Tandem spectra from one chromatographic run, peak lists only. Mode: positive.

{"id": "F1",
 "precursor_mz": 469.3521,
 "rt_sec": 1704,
 "MZ": [467.5334, 454.3258, 433.3195, 416.3083, 415.3076, 336.3141, 335.2680, 319.2997, 315.1722, 300.1516, 291.2403, 287.2328, 283.1782, 121.0638, 105.0682, 92.0563, 91.0497, 90.0412],
 "RelativeIntensity": [18.3, 17.5, 26.5, 22.5, 45.9, 32.1, 48.3, 21.8, 22.3, 23.6, 100.0, 18.8, 23.6, 46.1, 41.9, 21.2, 45.4, 20.7]}

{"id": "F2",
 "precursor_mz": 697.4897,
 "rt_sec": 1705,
 "MZ": [695.4149, 689.9590, 590.8727, 371.2177, 350.2804, 349.7720, 330.3070, 329.3038, 327.7615, 309.1842, 305.7391, 285.2754, 283.1686, 282.1818, 274.1712, 265.1625, 133.0844, 117.0892],
 "RelativeIntensity": [71.2, 45.5, 41.7, 39.2, 43.9, 41.7, 71.8, 67.4, 100.0, 41.1, 55.5, 93.1, 37.0, 36.1, 45.2, 48.3, 81.2, 57.7]}

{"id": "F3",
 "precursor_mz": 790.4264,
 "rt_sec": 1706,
 "MZ": [774.4243, 773.3663, 651.2516, 516.2961, 473.2186, 469.2371, 462.3339, 401.2283, 389.2071, 383.1868, 373.1784, 365.3056, 350.2447, 301.1619, 287.1457, 283.1929, 115.0713, 101.0564],
 "RelativeIntensity": [82.1, 53.7, 52.6, 53.7, 76.9, 100.0, 49.5, 85.2, 88.4, 51.6, 51.6, 73.7, 63.2, 89.5, 96.8, 56.8, 52.6, 89.5]}

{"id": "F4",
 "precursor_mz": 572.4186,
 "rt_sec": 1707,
 "MZ": [572.4149, 558.4080, 557.4036, 482.3565, 481.3487, 356.2159, 355.2111, 337.2016, 335.2559, 331.2612, 291.2295, 269.1724, 135.0805, 133.0829, 131.0730, 121.0626, 107.0497, 105.0675],
 "RelativeIntensity": [16.4, 16.7, 64.2, 11.1, 47.3, 12.7, 100.0, 10.3, 42.1, 14.3, 49.3, 18.7, 11.4, 16.1, 11.8, 38.0, 16.9, 12.4]}

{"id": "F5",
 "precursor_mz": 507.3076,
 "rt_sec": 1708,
 "MZ": [507.3054, 505.3167, 490.3770, 473.3356, 472.3255, 471.3096, 443.3520, 429.8513, 383.1586, 372.2792, 353.2735, 285.1924, 271.1581, 130.0472, 110.0603, 105.0640, 101.0629, 91.0507],
 "RelativeIntensity": [100.0, 11.6, 1.1, 1.8, 2.5, 5.0, 2.4, 1.4, 1.1, 1.2, 1.5, 1.3, 1.5, 1.3, 1.8, 1.2, 1.6, 2.2]}

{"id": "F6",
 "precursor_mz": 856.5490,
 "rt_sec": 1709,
 "MZ": [800.7701, 787.4597, 771.5308, 685.3210, 465.2807, 458.3120, 429.3159, 428.9274, 418.1482, 401.2115, 395.3692, 391.1800, 389.2657, 386.1376, 383.3642, 377.3718, 305.2157, 276.3004],
 "RelativeIntensity": [51.7, 52.9, 100.0, 50.6, 50.6, 94.2, 51.7, 47.1, 55.2, 96.5, 65.5, 50.6, 50.6, 50.6, 48.3, 50.6, 51.7, 48.3]}

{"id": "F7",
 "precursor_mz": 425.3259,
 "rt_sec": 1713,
 "MZ": [423.3042, 405.2819, 391.3465, 365.1794, 339.1213, 315.1156, 292.2314, 291.2352, 281.1132, 277.2070, 247.2018, 209.1936, 149.0165, 127.1164, 121.0226, 110.1044, 105.0666, 95.0794],
 "RelativeIntensity": [100.0, 7.2, 11.6, 8.3, 5.8, 15.4, 10.2, 52.4, 8.3, 14.3, 5.0, 5.4, 15.0, 9.1, 6.0, 8.3, 14.0, 8.1]}

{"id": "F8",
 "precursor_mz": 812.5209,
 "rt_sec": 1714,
 "MZ": [812.5231, 797.5753, 797.4393, 677.4571, 574.4085, 501.3198, 486.3432, 485.3449, 482.3581, 442.3164, 423.3363, 403.2933, 357.1393, 355.2979, 313.2262, 150.1194, 131.0713, 91.0454],
 "RelativeIntensity": [100.0, 14.4, 14.7, 21.4, 22.4, 14.4, 26.2, 24.3, 19.5, 21.7, 19.2, 22.0, 24.9, 14.7, 14.1, 16.0, 23.3, 19.5]}

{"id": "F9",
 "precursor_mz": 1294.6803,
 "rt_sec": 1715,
 "MZ": [1294.6656, 795.4020, 691.2750, 517.1234, 492.3334, 491.3196, 473.2213, 434.3143, 387.2041, 374.1958, 373.1717, 338.1110, 287.1457, 283.1565, 274.1317, 270.1246, 169.0776, 101.0547],
 "RelativeIntensity": [100.0, 12.2, 8.8, 8.8, 8.8, 20.0, 11.0, 10.1, 20.0, 8.7, 8.7, 12.9, 50.9, 12.5, 8.5, 9.2, 14.5, 12.7]}

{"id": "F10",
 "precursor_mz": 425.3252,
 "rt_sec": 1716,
 "MZ": [423.3112, 336.2534, 335.2324, 292.2281, 291.2258, 265.2370, 149.0243, 127.1498, 121.0299, 117.0628, 109.1079, 107.0716, 105.0663, 104.0559, 103.0568, 101.0545, 93.0633, 91.0455],
 "RelativeIntensity": [55.9, 3.7, 3.9, 21.8, 100.0, 4.1, 17.6, 3.8, 4.2, 5.6, 5.1, 7.8, 12.2, 3.8, 4.4, 6.6, 5.1, 12.2]}

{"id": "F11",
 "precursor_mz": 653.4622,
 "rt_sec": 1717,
 "MZ": [651.4086, 645.4509, 644.9330, 546.8278, 479.3831, 357.1418, 353.2271, 349.7777, 330.3095, 329.3038, 327.7555, 309.1881, 295.6880, 286.2802, 285.2761, 283.1720, 133.0838, 117.0871],
 "RelativeIntensity": [28.3, 23.0, 30.5, 19.2, 19.6, 23.0, 30.9, 25.8, 38.5, 68.6, 31.3, 42.3, 26.2, 18.9, 78.0, 22.5, 100.0, 34.0]}

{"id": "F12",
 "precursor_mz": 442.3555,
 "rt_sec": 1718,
 "MZ": [425.3260, 349.2749, 305.2462, 299.1816, 293.2360, 292.2336, 291.2306, 285.1693, 261.2171, 165.0901, 135.0792, 121.0638, 119.0737, 117.0709, 107.0513, 105.0676, 91.0494],
 "RelativeIntensity": [7.0, 2.4, 2.5, 8.3, 2.4, 19.2, 100.0, 3.7, 4.9, 2.7, 2.3, 10.1, 4.2, 2.8, 5.3, 5.7, 4.4]}

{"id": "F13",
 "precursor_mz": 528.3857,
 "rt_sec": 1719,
 "MZ": [528.3879, 526.5153, 513.3751, 437.3212, 387.2359, 335.2529, 331.2596, 312.1867, 311.1840, 293.1731, 292.2331, 291.2299, 135.0793, 133.0845, 121.0630, 107.0500, 105.0686, 91.0497],
 "RelativeIntensity": [7.1, 12.9, 35.2, 19.6, 8.0, 9.2, 11.1, 11.0, 75.4, 10.1, 15.1, 100.0, 12.3, 10.4, 34.4, 14.8, 16.5, 8.5]}

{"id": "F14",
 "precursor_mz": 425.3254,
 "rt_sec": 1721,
 "MZ": [423.3126, 409.3105, 305.2396, 293.2338, 292.2318, 291.2295, 283.1288, 261.2184, 127.1413, 121.0649, 119.0806, 117.0906, 107.0508, 105.0715, 104.0576, 101.0548, 92.0498, 91.0486],
 "RelativeIntensity": [14.1, 2.7, 5.6, 3.1, 31.0, 100.0, 2.7, 6.0, 2.5, 3.4, 3.2, 2.9, 8.3, 7.3, 2.5, 2.4, 3.4, 11.2]}

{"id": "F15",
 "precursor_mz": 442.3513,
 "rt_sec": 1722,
 "MZ": [425.3240, 349.2753, 299.1838, 292.2336, 291.2306, 285.1684, 165.0918, 161.0944, 135.0803, 121.0632, 119.0664, 118.0747, 117.0705, 107.0564, 105.0686, 103.0523, 101.0573, 91.0502],
 "RelativeIntensity": [8.5, 2.8, 7.7, 19.6, 100.0, 4.3, 4.4, 2.7, 4.4, 13.8, 3.2, 4.2, 3.2, 4.4, 6.7, 3.5, 3.4, 5.3]}

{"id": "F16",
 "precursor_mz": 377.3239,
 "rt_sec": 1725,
 "MZ": [375.2925, 374.3099, 361.2998, 358.1672, 343.4265, 341.3422, 336.1620, 333.2498, 329.2052, 311.2057, 301.3002, 297.2358, 259.2388, 255.2254, 252.0481, 251.0397, 152.0701, 101.0560],
 "RelativeIntensity": [61.3, 18.4, 23.6, 18.4, 17.9, 19.3, 18.9, 21.7, 19.3, 17.0, 16.0, 25.0, 17.0, 51.9, 21.7, 100.0, 22.2, 17.9]}

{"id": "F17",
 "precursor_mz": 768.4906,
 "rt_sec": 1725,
 "MZ": [768.4828, 766.5529, 765.5562, 750.5297, 749.5423, 748.5239, 634.4324, 633.4274, 616.4149, 615.4174, 614.4310, 613.4436, 529.3777, 371.2193, 351.2021, 291.2279, 131.0710, 121.0601],
 "RelativeIntensity": [100.0, 70.2, 75.1, 6.2, 10.2, 6.7, 9.0, 38.3, 4.8, 8.0, 11.3, 6.1, 8.1, 8.1, 7.7, 4.8, 4.9, 10.2]}

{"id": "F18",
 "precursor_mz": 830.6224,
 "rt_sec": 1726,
 "MZ": [830.6177, 815.6406, 814.5743, 707.7454, 698.6088, 661.4804, 601.4361, 392.1966, 391.1452, 377.1406, 357.2315, 349.3752, 316.1822, 311.1637, 272.2623, 116.0770, 115.0642, 101.0495],
 "RelativeIntensity": [100.0, 38.8, 36.1, 29.2, 36.1, 38.8, 45.6, 35.4, 29.9, 32.0, 31.3, 34.7, 32.6, 30.6, 30.6, 39.5, 32.0, 30.6]}

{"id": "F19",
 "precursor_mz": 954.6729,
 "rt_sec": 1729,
 "MZ": [922.5290, 751.1507, 728.4984, 686.3319, 657.5068, 614.3675, 597.4990, 555.4130, 517.3921, 478.3270, 474.3902, 357.1546, 355.3770, 349.2274, 318.2380, 292.2378, 275.2397, 192.1143],
 "RelativeIntensity": [54.1, 67.6, 78.4, 55.4, 56.7, 62.2, 56.7, 63.5, 59.5, 60.8, 56.7, 82.4, 85.2, 55.4, 54.1, 100.0, 58.1, 64.8]}

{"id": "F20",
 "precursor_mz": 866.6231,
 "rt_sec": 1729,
 "MZ": [866.6309, 774.5872, 736.5292, 535.3690, 530.3506, 529.1835, 474.1753, 455.3766, 442.3464, 423.3091, 416.2332, 375.3365, 305.2308, 300.2578, 291.2296, 209.0653, 161.1140, 105.0795],
 "RelativeIntensity": [100.0, 76.6, 66.2, 54.5, 74.0, 59.7, 54.5, 46.8, 52.0, 70.1, 50.6, 50.6, 53.2, 49.3, 76.6, 48.0, 80.5, 83.1]}

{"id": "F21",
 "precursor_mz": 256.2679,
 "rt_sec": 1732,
 "MZ": [256.2644, 115.0486, 105.0851, 102.0866, 80.0667, 62.9504],
 "RelativeIntensity": [100.0, 2.3, 4.6, 14.3, 4.8, 4.4]}

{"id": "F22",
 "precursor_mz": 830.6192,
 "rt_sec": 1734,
 "MZ": [830.6187, 814.5889, 813.5950, 797.5400, 540.4784, 436.1127, 419.1474, 405.1289, 381.1945, 368.2752, 367.2913, 332.2417, 331.2435, 327.1982, 313.1107, 270.0301, 133.0775, 115.0721],
 "RelativeIntensity": [100.0, 10.4, 12.8, 5.5, 5.7, 5.6, 5.5, 6.2, 5.6, 5.5, 5.5, 12.9, 11.9, 8.5, 5.6, 6.1, 6.1, 23.0]}

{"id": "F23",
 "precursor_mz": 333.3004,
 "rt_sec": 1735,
 "MZ": [331.2148, 331.0370, 319.2820, 317.2710, 313.2177, 300.2388, 297.2597, 291.2556, 271.1582, 256.2360, 255.2355, 133.0671, 107.0860, 105.0647, 96.0859, 95.0808, 89.0537, 70.0603],
 "RelativeIntensity": [100.0, 46.6, 25.2, 39.8, 31.1, 35.9, 29.1, 46.6, 27.2, 51.5, 47.6, 39.8, 59.2, 41.7, 52.4, 50.5, 38.8, 21.4]}

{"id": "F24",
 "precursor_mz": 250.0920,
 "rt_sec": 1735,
 "MZ": [204.0818, 203.0758, 153.0615, 147.1166, 132.0022, 130.0545, 113.0135, 112.0294, 106.0286, 105.0283, 88.0287],
 "RelativeIntensity": [27.4, 49.0, 11.8, 6.9, 7.8, 16.7, 100.0, 54.9, 34.3, 83.3, 29.4]}

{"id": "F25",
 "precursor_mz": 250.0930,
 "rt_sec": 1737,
 "MZ": [130.9121, 130.0348, 113.0220, 112.0296, 106.0340, 104.0574, 95.0399],
 "RelativeIntensity": [10.9, 66.7, 100.0, 31.9, 30.4, 23.2, 37.7]}

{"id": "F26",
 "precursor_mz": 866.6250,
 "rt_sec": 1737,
 "MZ": [866.6212, 851.6075, 816.5539, 659.5830, 658.4538, 536.3776, 454.7990, 418.2568, 357.1377, 353.2018, 335.2314, 325.1790, 291.2242, 271.1840, 140.9882, 133.0818, 97.0935, 93.9848],
 "RelativeIntensity": [100.0, 64.7, 37.8, 37.8, 52.1, 44.5, 39.5, 40.3, 57.1, 43.7, 38.6, 40.3, 82.4, 48.7, 42.0, 37.8, 37.8, 42.8]}

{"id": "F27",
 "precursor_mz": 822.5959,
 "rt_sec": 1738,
 "MZ": [822.5917, 806.5590, 805.5579, 673.4709, 615.4305, 614.4500, 613.4290, 491.3313, 427.3480, 423.3220, 403.2637, 350.2759, 347.2594, 319.2716, 293.2332, 292.2275, 291.2343, 149.1024],
 "RelativeIntensity": [100.0, 9.9, 6.9, 7.4, 7.4, 8.2, 10.9, 9.2, 5.3, 19.9, 10.9, 5.3, 5.9, 9.4, 5.4, 7.3, 7.8, 6.8]}

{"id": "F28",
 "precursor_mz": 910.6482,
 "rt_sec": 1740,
 "MZ": [789.5495, 702.4863, 600.4969, 577.3956, 447.2334, 437.3292, 425.3242, 424.3060, 423.3076, 409.1938, 375.3373, 343.1924, 342.0696, 338.0833, 307.2523, 299.1700, 291.2205, 107.0838],
 "RelativeIntensity": [4.2, 6.6, 4.2, 4.1, 4.4, 4.3, 6.2, 9.4, 100.0, 4.1, 4.7, 4.4, 4.8, 6.8, 4.5, 4.2, 4.1, 5.7]}

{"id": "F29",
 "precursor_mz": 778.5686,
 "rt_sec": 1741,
 "MZ": [778.5633, 762.5342, 761.5314, 628.4506, 571.4187, 570.4007, 569.4016, 487.2822, 423.3129, 403.2752, 357.1512, 352.3344, 307.2728, 305.2549, 291.2367, 279.1522, 270.7203, 261.2192],
 "RelativeIntensity": [100.0, 6.2, 12.0, 5.3, 4.0, 4.1, 16.7, 3.7, 3.2, 4.3, 4.1, 4.7, 3.7, 7.1, 7.2, 4.8, 3.3, 7.0]}

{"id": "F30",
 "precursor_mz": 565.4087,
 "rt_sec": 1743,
 "MZ": [563.3483, 562.5450, 547.3203, 485.2849, 450.2884, 357.1481, 353.2154, 330.3004, 329.2996, 327.2082, 311.2080, 309.1884, 298.3412, 285.2756, 283.1760, 265.1653, 133.0833, 117.0885],
 "RelativeIntensity": [59.5, 22.6, 30.0, 17.5, 17.1, 39.2, 55.1, 29.5, 44.4, 36.4, 16.9, 21.2, 33.1, 100.0, 18.9, 28.1, 59.7, 34.4]}

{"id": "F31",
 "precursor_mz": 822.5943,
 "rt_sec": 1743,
 "MZ": [822.5897, 808.5690, 807.5777, 806.5361, 672.4695, 671.4507, 614.4321, 613.4324, 555.3831, 491.3373, 487.3052, 423.3045, 376.3141, 335.2485, 307.1707, 291.2263, 289.2472, 91.0435],
 "RelativeIntensity": [100.0, 4.6, 6.4, 13.4, 6.6, 10.5, 13.1, 6.0, 6.4, 4.4, 4.1, 9.2, 4.4, 3.9, 3.9, 5.2, 4.2, 5.1]}

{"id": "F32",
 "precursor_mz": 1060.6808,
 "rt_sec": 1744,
 "MZ": [1060.6758, 1058.6414, 725.4802, 648.3088, 558.4490, 521.3378, 373.1468, 359.1399, 299.0854, 292.2524, 291.2281, 289.2495, 247.1886, 163.0746, 133.0732, 121.0633, 119.0858, 117.0773],
 "RelativeIntensity": [100.0, 1.8, 2.1, 1.5, 1.5, 1.4, 1.5, 1.6, 1.5, 1.8, 7.8, 3.1, 1.7, 9.8, 1.6, 2.1, 3.9, 3.1]}

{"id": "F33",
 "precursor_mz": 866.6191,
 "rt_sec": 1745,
 "MZ": [864.1254, 852.6016, 851.5715, 850.5888, 768.0999, 659.4941, 658.4612, 657.4764, 556.3608, 423.3070, 418.1504, 397.2381, 395.2179, 314.7047, 298.2657, 293.2426, 291.2198, 103.0512],
 "RelativeIntensity": [34.2, 36.2, 55.3, 100.0, 36.2, 40.1, 87.5, 50.6, 37.5, 51.3, 46.0, 34.2, 38.8, 36.2, 41.5, 51.3, 66.5, 62.5]}

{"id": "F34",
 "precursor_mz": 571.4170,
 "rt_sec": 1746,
 "MZ": [557.4033, 481.3496, 431.2662, 423.3018, 373.2232, 371.2172, 355.2127, 335.2564, 331.2596, 311.1906, 291.2281, 277.2253, 273.2236, 121.0629, 119.0716, 107.0709, 103.0509, 91.0482],
 "RelativeIntensity": [85.3, 99.9, 17.7, 15.1, 20.5, 21.8, 100.0, 58.5, 14.2, 14.1, 96.5, 13.7, 13.6, 39.7, 15.4, 16.9, 22.0, 22.3]}

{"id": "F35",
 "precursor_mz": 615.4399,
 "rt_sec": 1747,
 "MZ": [613.5820, 612.5522, 601.4276, 572.4048, 525.3870, 437.3110, 415.2600, 357.1654, 355.2030, 335.2517, 331.2522, 311.1896, 305.2391, 291.2278, 287.2397, 283.2637, 121.0598, 93.0650],
 "RelativeIntensity": [44.5, 39.8, 78.9, 27.7, 69.5, 39.8, 49.2, 27.3, 75.4, 43.8, 27.7, 47.3, 46.9, 94.9, 33.2, 32.4, 100.0, 32.4]}

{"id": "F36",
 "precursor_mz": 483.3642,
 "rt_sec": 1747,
 "MZ": [469.3482, 343.2135, 335.2560, 325.1975, 291.2318, 289.2076, 287.2363, 285.1669, 283.1732, 267.1573, 149.0966, 135.0752, 121.0631, 119.0528, 107.0537, 105.0683, 103.0533, 91.0463],
 "RelativeIntensity": [52.1, 52.1, 75.4, 7.7, 100.0, 9.3, 16.5, 11.3, 9.4, 29.6, 7.4, 18.3, 55.0, 16.0, 32.8, 25.1, 17.5, 15.7]}

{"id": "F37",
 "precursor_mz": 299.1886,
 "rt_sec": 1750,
 "MZ": [283.1690, 256.2385, 174.1942, 103.0459],
 "RelativeIntensity": [91.9, 89.2, 43.3, 100.0]}

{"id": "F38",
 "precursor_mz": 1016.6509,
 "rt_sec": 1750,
 "MZ": [1016.6479, 1002.9525, 824.1285, 357.1583, 339.1745, 292.2296, 291.2334, 273.2187, 261.2180, 164.0790, 163.0738, 147.1053, 133.0871, 121.0596, 117.0975, 112.0718, 109.0965, 92.0522],
 "RelativeIntensity": [100.0, 1.4, 2.1, 1.4, 1.4, 3.9, 5.1, 2.1, 1.4, 1.6, 6.4, 1.4, 3.8, 2.9, 2.6, 1.6, 1.5, 2.2]}

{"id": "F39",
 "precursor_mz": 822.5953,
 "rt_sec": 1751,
 "MZ": [822.5858, 807.5837, 806.5660, 805.5519, 673.4930, 672.4713, 671.4551, 615.4302, 614.4250, 613.4247, 488.2730, 336.2604, 335.2676, 292.2370, 291.2322, 279.1531, 261.2211, 121.0594],
 "RelativeIntensity": [100.0, 5.5, 7.6, 13.8, 3.9, 5.0, 3.4, 4.0, 25.9, 18.6, 3.5, 3.2, 5.8, 7.6, 13.8, 3.8, 7.7, 5.8]}

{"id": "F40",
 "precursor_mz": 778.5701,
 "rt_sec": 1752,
 "MZ": [778.5610, 762.5430, 761.5472, 686.4859, 629.4637, 628.4556, 627.4507, 571.4054, 570.4050, 569.4055, 487.2895, 335.2517, 305.2486, 291.2294, 261.2105, 135.1072, 121.0601, 105.0655],
 "RelativeIntensity": [100.0, 9.2, 9.1, 2.1, 2.0, 2.2, 5.8, 2.2, 4.9, 10.7, 2.0, 6.9, 2.1, 10.1, 7.7, 1.9, 3.1, 3.3]}

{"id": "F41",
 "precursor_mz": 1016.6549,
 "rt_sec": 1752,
 "MZ": [1016.6453, 1011.2427, 999.6240, 857.0212, 823.3605, 600.7221, 443.3402, 357.1427, 336.2619, 295.1452, 292.2335, 291.2311, 164.0760, 163.0770, 121.0650, 119.0734, 117.0661, 91.0511],
 "RelativeIntensity": [100.0, 1.3, 1.6, 1.6, 1.6, 1.3, 1.7, 2.0, 1.6, 1.4, 2.5, 9.2, 3.2, 16.4, 3.8, 1.5, 6.8, 3.5]}

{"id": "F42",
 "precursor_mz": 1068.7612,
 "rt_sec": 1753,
 "MZ": [1068.7568, 690.4188, 671.3499, 635.4188, 563.5836, 537.2370, 475.3109, 454.3395, 447.3227, 416.7668, 398.3645, 397.3404, 360.1297, 357.1387, 352.2386, 313.1692, 281.2345, 130.0433],
 "RelativeIntensity": [100.0, 3.4, 4.0, 4.4, 4.1, 5.8, 3.6, 3.2, 3.8, 3.4, 5.5, 6.8, 3.4, 12.6, 3.6, 3.2, 3.3, 3.4]}

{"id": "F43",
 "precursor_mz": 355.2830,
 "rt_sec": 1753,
 "MZ": [355.2809, 353.2256, 337.3131, 319.2950, 313.2184, 310.3226, 309.3109, 303.2655, 301.2790, 291.3029, 290.2645, 133.1022, 131.0854, 119.0785, 111.1138, 103.0669, 99.0883, 97.0959],
 "RelativeIntensity": [100.0, 1.2, 4.5, 4.2, 1.4, 1.3, 8.3, 1.5, 1.8, 1.3, 1.3, 1.2, 1.3, 1.7, 2.2, 1.2, 1.1, 1.6]}

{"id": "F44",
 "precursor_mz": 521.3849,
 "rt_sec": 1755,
 "MZ": [519.3383, 503.3053, 459.2923, 404.1343, 397.2537, 353.2256, 344.0815, 330.1225, 329.3091, 327.2025, 289.0862, 288.0879, 285.2752, 270.0766, 265.1721, 133.0844, 119.0776, 117.0856],
 "RelativeIntensity": [20.3, 19.5, 11.0, 10.7, 12.4, 26.2, 12.8, 15.4, 17.3, 21.1, 16.6, 100.0, 18.4, 58.7, 11.3, 30.2, 11.0, 11.5]}

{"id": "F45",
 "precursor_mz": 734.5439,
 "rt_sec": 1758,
 "MZ": [734.5389, 732.5294, 731.5486, 719.5160, 718.5139, 717.5073, 584.4359, 583.4125, 526.3791, 525.3754, 443.2655, 399.2324, 349.2702, 305.2441, 291.2281, 261.2233, 147.0790, 121.0617],
 "RelativeIntensity": [100.0, 3.1, 3.3, 2.1, 6.5, 16.0, 3.8, 8.8, 5.6, 11.0, 2.8, 6.0, 3.5, 2.4, 7.7, 3.5, 2.0, 3.4]}

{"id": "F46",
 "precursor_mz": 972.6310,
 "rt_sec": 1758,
 "MZ": [972.6270, 957.5915, 827.8636, 595.5528, 497.2812, 452.2993, 438.3402, 422.2338, 357.1414, 336.2716, 292.2350, 291.2275, 193.1374, 163.0712, 161.0947, 121.0599, 117.0727, 91.0492],
 "RelativeIntensity": [100.0, 4.2, 3.6, 3.2, 3.6, 3.5, 5.1, 3.6, 3.6, 3.6, 9.3, 22.1, 3.3, 14.9, 5.1, 3.3, 11.5, 11.8]}

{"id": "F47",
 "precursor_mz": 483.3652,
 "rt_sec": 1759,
 "MZ": [481.5518, 481.2988, 480.5483, 469.3449, 447.3492, 429.3271, 343.2085, 335.2561, 291.2304, 285.1679, 267.1606, 135.0781, 133.0851, 121.0631, 107.0538, 105.0686, 103.0478, 91.0521],
 "RelativeIntensity": [100.0, 9.1, 86.7, 11.6, 10.5, 25.7, 14.2, 28.2, 44.1, 12.0, 9.8, 11.8, 15.2, 21.4, 10.2, 14.5, 13.7, 9.3]}

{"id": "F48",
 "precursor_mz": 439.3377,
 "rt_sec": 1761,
 "MZ": [437.3340, 421.3606, 409.3023, 405.1503, 357.1400, 305.2551, 299.1823, 292.2334, 291.2324, 279.2547, 147.0750, 121.0622, 119.0600, 107.0497, 105.0691, 103.0466, 101.0522, 91.0506],
 "RelativeIntensity": [16.7, 4.2, 4.7, 4.4, 11.9, 7.0, 27.8, 12.8, 100.0, 4.2, 4.4, 25.1, 4.9, 20.1, 13.2, 9.0, 9.6, 18.2]}

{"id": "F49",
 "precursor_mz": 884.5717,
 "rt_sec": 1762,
 "MZ": [870.5255, 675.4655, 625.3801, 614.3942, 553.6084, 481.2980, 442.1939, 426.1526, 423.3042, 407.3193, 392.3206, 357.1267, 341.2508, 274.1187, 163.0779, 109.0571, 103.0457, 92.0575],
 "RelativeIntensity": [53.4, 50.0, 54.5, 45.5, 50.0, 48.9, 62.5, 45.5, 100.0, 52.3, 54.5, 55.7, 56.8, 45.5, 67.0, 43.2, 47.7, 83.0]}

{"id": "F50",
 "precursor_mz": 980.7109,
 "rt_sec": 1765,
 "MZ": [980.7139, 964.6916, 963.6946, 908.8415, 549.3483, 503.1084, 480.3647, 359.0086, 357.1385, 328.1970, 313.2387, 312.2901, 312.1049, 295.2356, 286.2826, 283.2799, 117.0848, 87.0423],
 "RelativeIntensity": [100.0, 9.3, 10.4, 8.8, 9.5, 8.8, 9.9, 8.5, 40.8, 10.0, 10.2, 8.5, 9.0, 9.3, 18.7, 10.2, 18.1, 9.7]}

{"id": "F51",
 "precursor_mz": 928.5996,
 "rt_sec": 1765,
 "MZ": [913.6274, 784.6246, 770.4738, 597.3592, 527.1330, 517.2411, 464.3340, 445.2044, 354.2806, 310.2525, 293.2426, 291.2292, 261.1372, 164.0730, 163.0720, 137.0985, 117.0655, 109.0632],
 "RelativeIntensity": [30.8, 26.3, 30.8, 28.9, 32.1, 27.6, 25.0, 27.6, 28.9, 26.3, 35.9, 34.0, 29.5, 54.5, 100.0, 37.8, 25.0, 29.5]}

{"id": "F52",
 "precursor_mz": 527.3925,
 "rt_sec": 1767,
 "MZ": [525.5491, 525.3224, 524.5685, 487.3536, 437.3268, 327.1939, 321.2344, 311.1804, 305.2458, 293.1692, 291.2312, 287.2318, 284.2520, 283.2617, 135.0823, 130.0418, 121.0612, 117.0673],
 "RelativeIntensity": [14.5, 24.6, 16.8, 27.0, 21.6, 15.4, 23.0, 26.5, 19.7, 16.7, 100.0, 14.3, 15.9, 60.3, 25.2, 18.3, 14.5, 13.4]}

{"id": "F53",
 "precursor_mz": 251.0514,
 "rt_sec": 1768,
 "MZ": [251.0492, 153.0695, 152.0701, 129.0048, 127.0554, 113.0100, 98.0573, 95.0401],
 "RelativeIntensity": [100.0, 13.8, 58.4, 16.9, 21.0, 23.6, 24.1, 21.5]}

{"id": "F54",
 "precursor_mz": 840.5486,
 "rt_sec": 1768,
 "MZ": [840.5443, 824.5266, 680.6050, 547.4374, 493.8082, 451.3795, 423.3047, 414.1877, 383.2181, 357.1797, 295.1458, 292.2346, 291.2310, 261.0904, 163.0750, 131.0693, 103.0522, 91.0486],
 "RelativeIntensity": [100.0, 23.3, 11.0, 9.9, 7.8, 9.1, 9.4, 9.3, 9.3, 8.1, 9.6, 12.3, 8.4, 7.4, 24.3, 7.6, 8.1, 11.1]}

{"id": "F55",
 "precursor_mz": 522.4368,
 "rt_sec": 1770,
 "MZ": [520.3439, 520.1757, 505.3864, 404.1295, 357.1716, 344.0743, 339.8675, 330.1377, 312.1208, 298.3412, 289.0827, 288.0847, 271.0703, 270.0759, 176.0910, 145.1203, 130.1543, 98.0588],
 "RelativeIntensity": [14.3, 67.2, 10.6, 16.5, 6.6, 18.1, 5.8, 8.7, 7.7, 6.5, 9.0, 61.9, 8.3, 21.1, 12.9, 100.0, 27.4, 6.1]}

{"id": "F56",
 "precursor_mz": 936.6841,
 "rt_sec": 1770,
 "MZ": [921.8588, 920.8212, 920.6868, 867.6075, 692.3502, 629.3803, 609.3261, 574.3637, 567.3230, 529.3455, 482.3619, 447.2579, 398.3527, 374.1135, 315.1911, 301.2863, 163.0767, 133.0929],
 "RelativeIntensity": [77.4, 79.1, 69.3, 72.6, 72.6, 64.5, 72.6, 66.1, 74.2, 83.9, 69.3, 69.3, 91.9, 72.6, 64.5, 77.4, 74.2, 100.0]}

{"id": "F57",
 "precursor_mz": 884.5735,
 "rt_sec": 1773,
 "MZ": [878.6317, 869.5729, 868.5267, 766.2149, 724.4269, 713.5049, 391.1978, 339.1353, 302.1015, 293.2432, 291.2242, 163.0732, 147.0923, 121.0960, 119.0779, 118.0734, 117.0837, 92.0501],
 "RelativeIntensity": [33.1, 43.0, 49.3, 38.0, 34.5, 33.1, 33.8, 34.5, 31.7, 49.3, 92.2, 100.0, 46.5, 35.9, 43.0, 32.4, 39.4, 84.5]}

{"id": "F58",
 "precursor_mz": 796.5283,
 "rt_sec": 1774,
 "MZ": [796.5199, 782.4431, 781.4915, 780.4992, 495.3525, 410.2850, 409.3212, 407.3105, 392.2098, 391.2028, 314.7051, 295.1383, 291.2194, 252.0533, 251.0466, 163.0706, 105.0678, 91.0515],
 "RelativeIntensity": [100.0, 2.5, 2.7, 3.6, 2.4, 2.2, 5.3, 4.0, 4.7, 32.2, 2.2, 3.1, 3.1, 2.5, 20.8, 6.3, 2.9, 4.2]}

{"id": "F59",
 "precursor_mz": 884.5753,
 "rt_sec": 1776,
 "MZ": [884.5799, 869.5231, 616.4171, 496.3358, 495.3340, 296.1563, 292.2293, 291.2295, 164.0748, 163.0777, 141.1033, 134.0912, 133.0851, 119.0848, 117.0807, 105.0664, 92.0552, 91.0498],
 "RelativeIntensity": [65.4, 19.7, 20.3, 20.3, 23.0, 26.0, 49.9, 56.4, 43.3, 100.0, 20.6, 24.8, 27.2, 29.0, 27.2, 34.0, 31.3, 72.6]}

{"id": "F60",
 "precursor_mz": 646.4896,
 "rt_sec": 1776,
 "MZ": [646.4850, 630.4650, 629.4560, 496.3695, 495.3690, 437.3236, 356.2088, 355.2076, 349.2711, 345.2754, 337.1986, 331.2617, 311.1828, 305.2446, 293.1679, 291.2278, 269.1721, 261.2212],
 "RelativeIntensity": [100.0, 22.7, 46.7, 10.9, 32.4, 21.8, 7.1, 30.7, 22.0, 7.7, 7.4, 15.3, 33.5, 10.9, 9.1, 21.5, 7.9, 10.6]}

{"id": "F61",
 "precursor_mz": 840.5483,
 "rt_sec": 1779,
 "MZ": [840.5415, 838.0292, 824.5263, 791.4725, 451.2912, 450.3152, 449.2993, 292.2268, 291.2303, 273.2175, 164.0816, 163.0811, 122.0864, 121.0601, 119.0890, 117.0593, 92.0485, 91.0490],
 "RelativeIntensity": [100.0, 2.2, 5.4, 2.7, 2.4, 3.7, 3.1, 3.5, 4.4, 3.6, 4.5, 10.1, 2.0, 6.2, 2.9, 2.6, 2.1, 10.0]}

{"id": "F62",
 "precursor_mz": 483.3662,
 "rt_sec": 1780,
 "MZ": [481.5533, 480.5451, 427.3034, 385.3552, 343.2023, 335.2644, 305.2500, 292.2378, 291.2335, 283.1713, 121.0670, 119.0446, 117.0727, 107.0917, 105.0677, 103.0517, 101.0578, 91.0477],
 "RelativeIntensity": [85.3, 100.0, 8.7, 7.5, 9.1, 14.8, 8.4, 13.8, 58.7, 22.5, 21.6, 11.5, 7.8, 9.9, 20.2, 13.0, 11.9, 9.1]}

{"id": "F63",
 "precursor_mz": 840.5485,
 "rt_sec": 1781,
 "MZ": [840.5427, 824.5345, 335.2629, 317.2377, 292.2394, 291.2374, 164.0779, 163.0754, 147.0858, 133.0868, 122.0642, 121.0625, 120.0884, 119.0813, 117.0669, 105.0695, 92.0584, 91.0504],
 "RelativeIntensity": [100.0, 5.0, 1.5, 1.4, 2.4, 4.4, 6.9, 22.3, 2.0, 1.8, 2.2, 7.1, 2.4, 5.1, 6.2, 1.8, 2.3, 8.6]}

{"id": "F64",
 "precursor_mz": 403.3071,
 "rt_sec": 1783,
 "MZ": [401.2328, 375.3047, 359.3752, 358.3008, 328.1742, 297.3038, 295.2258, 278.2152, 277.2135, 271.1155, 214.0922, 171.1423, 129.0880, 129.0025, 113.0821, 109.1032, 101.0505, 95.0869],
 "RelativeIntensity": [27.1, 31.8, 27.1, 64.2, 29.8, 26.5, 79.5, 34.4, 100.0, 31.8, 37.7, 39.1, 33.8, 27.1, 35.1, 54.3, 46.3, 28.5]}

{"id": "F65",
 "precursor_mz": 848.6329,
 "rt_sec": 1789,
 "MZ": [848.6378, 834.6134, 832.6042, 831.5994, 765.0608, 716.4656, 691.4384, 470.3949, 462.2928, 460.3153, 445.2570, 373.0897, 362.1887, 317.2680, 298.3531, 274.0536, 262.2083, 133.0840],
 "RelativeIntensity": [100.0, 28.1, 47.3, 24.5, 18.8, 18.3, 19.2, 19.2, 21.0, 32.2, 18.3, 21.4, 34.4, 21.9, 22.8, 18.8, 21.0, 50.4]}

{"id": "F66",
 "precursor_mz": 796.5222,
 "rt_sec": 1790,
 "MZ": [796.5183, 780.4923, 779.4874, 392.2014, 391.2015, 335.2583, 295.1537, 291.2300, 251.0450, 164.0816, 163.0757, 147.0835, 135.0796, 133.0872, 121.0628, 119.0804, 117.0680, 91.0503],
 "RelativeIntensity": [100.0, 1.5, 1.5, 1.4, 10.0, 1.3, 1.2, 3.1, 3.7, 3.2, 22.3, 1.7, 0.8, 0.9, 4.5, 2.4, 4.2, 7.2]}

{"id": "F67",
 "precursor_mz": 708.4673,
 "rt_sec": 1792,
 "MZ": [708.4644, 706.4871, 705.4908, 692.4513, 565.2930, 537.4835, 335.2455, 317.1198, 316.1148, 295.1489, 291.2323, 164.0775, 163.0846, 121.0620, 119.0835, 117.0655, 107.0822, 91.0503],
 "RelativeIntensity": [100.0, 2.3, 1.6, 1.0, 1.3, 1.2, 1.2, 2.4, 10.6, 1.0, 2.3, 1.2, 2.9, 1.6, 1.4, 1.5, 1.3, 3.5]}

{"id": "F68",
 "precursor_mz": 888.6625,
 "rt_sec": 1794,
 "MZ": [874.7794, 873.6546, 598.8603, 539.3824, 504.5265, 501.3605, 494.2852, 493.2582, 480.9585, 434.7629, 383.1666, 358.3277, 335.1947, 316.2309, 309.2757, 277.1719, 120.0428, 100.0727],
 "RelativeIntensity": [80.0, 71.7, 66.7, 80.0, 71.7, 100.0, 96.7, 81.7, 63.3, 85.0, 61.7, 66.7, 63.3, 71.7, 96.7, 70.0, 66.7, 66.7]}

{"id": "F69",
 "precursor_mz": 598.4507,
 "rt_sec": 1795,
 "MZ": [598.4554, 585.4361, 581.4246, 509.3809, 451.3383, 385.1996, 349.2636, 345.2798, 339.2057, 335.2527, 329.3072, 311.1879, 305.2470, 301.2565, 293.1717, 285.2702, 121.0630, 103.0406],
 "RelativeIntensity": [45.3, 89.6, 40.9, 21.6, 55.3, 20.9, 14.7, 35.3, 16.1, 15.3, 17.4, 100.0, 91.8, 17.0, 31.4, 14.2, 16.8, 36.8]}

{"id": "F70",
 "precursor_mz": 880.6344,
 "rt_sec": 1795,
 "MZ": [550.3665, 549.3829, 548.9709, 493.3363, 441.4607, 439.3313, 433.3444, 427.2563, 423.3016, 361.2334, 357.1457, 330.0320, 317.1794, 295.1478, 291.2209, 165.0862, 163.0710, 121.0923],
 "RelativeIntensity": [37.8, 45.4, 42.8, 71.4, 53.8, 40.3, 38.6, 44.5, 58.8, 46.2, 38.6, 38.6, 47.1, 47.9, 76.5, 44.5, 100.0, 59.7]}

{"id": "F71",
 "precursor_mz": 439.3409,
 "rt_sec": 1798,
 "MZ": [437.3197, 436.3582, 419.3524, 371.1201, 357.1474, 315.1777, 305.2440, 300.1917, 291.2264, 285.1628, 261.2105, 177.1025, 146.0548, 137.0987, 121.0626, 109.1009, 105.0671, 91.0459],
 "RelativeIntensity": [81.4, 12.0, 13.0, 10.5, 30.6, 10.3, 100.0, 9.3, 55.6, 10.5, 11.4, 11.2, 19.2, 10.9, 25.8, 9.7, 24.0, 9.5]}

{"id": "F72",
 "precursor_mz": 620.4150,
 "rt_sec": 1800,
 "MZ": [620.4125, 618.4160, 617.4480, 478.2361, 456.3661, 455.3297, 451.3402, 440.3705, 427.3584, 335.2507, 325.2020, 323.2426, 295.1646, 291.2281, 163.0866, 121.0637, 119.0703, 91.0493],
 "RelativeIntensity": [100.0, 10.0, 6.3, 4.2, 3.4, 3.9, 4.9, 3.9, 7.5, 4.5, 4.3, 4.0, 5.4, 5.9, 8.0, 3.6, 4.0, 7.8]}

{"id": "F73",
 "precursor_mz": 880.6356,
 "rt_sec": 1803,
 "MZ": [707.4116, 672.8535, 632.4630, 614.5927, 614.4521, 514.9323, 493.1024, 403.3406, 402.3305, 369.1996, 314.1954, 307.2007, 305.2555, 288.2426, 163.0726, 133.0661, 117.0838, 91.0502],
 "RelativeIntensity": [25.9, 28.9, 37.4, 26.5, 100.0, 28.9, 34.9, 44.6, 33.1, 25.3, 25.3, 25.3, 31.3, 42.8, 26.5, 25.9, 34.9, 74.7]}

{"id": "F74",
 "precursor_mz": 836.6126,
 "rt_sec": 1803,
 "MZ": [823.5195, 821.5707, 820.5935, 628.4421, 570.4017, 569.3963, 479.4543, 459.3041, 449.3220, 423.3145, 335.2764, 305.2458, 299.1801, 291.2291, 261.2141, 163.0775, 147.0884, 121.0634],
 "RelativeIntensity": [36.2, 38.2, 31.3, 50.8, 62.2, 36.2, 35.5, 23.7, 30.2, 33.6, 25.6, 32.4, 32.4, 43.5, 39.3, 100.0, 30.9, 24.8]}

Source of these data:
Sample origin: Bacteria (unidentified marine isolate)
MS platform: micrOTOF-Q II
Study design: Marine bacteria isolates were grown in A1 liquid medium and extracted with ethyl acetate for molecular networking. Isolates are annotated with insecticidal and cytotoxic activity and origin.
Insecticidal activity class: C
Method: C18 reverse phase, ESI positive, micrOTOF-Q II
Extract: ethyl acetate
Material: bacterial culture extract
Medium: A1 liquid medium
Data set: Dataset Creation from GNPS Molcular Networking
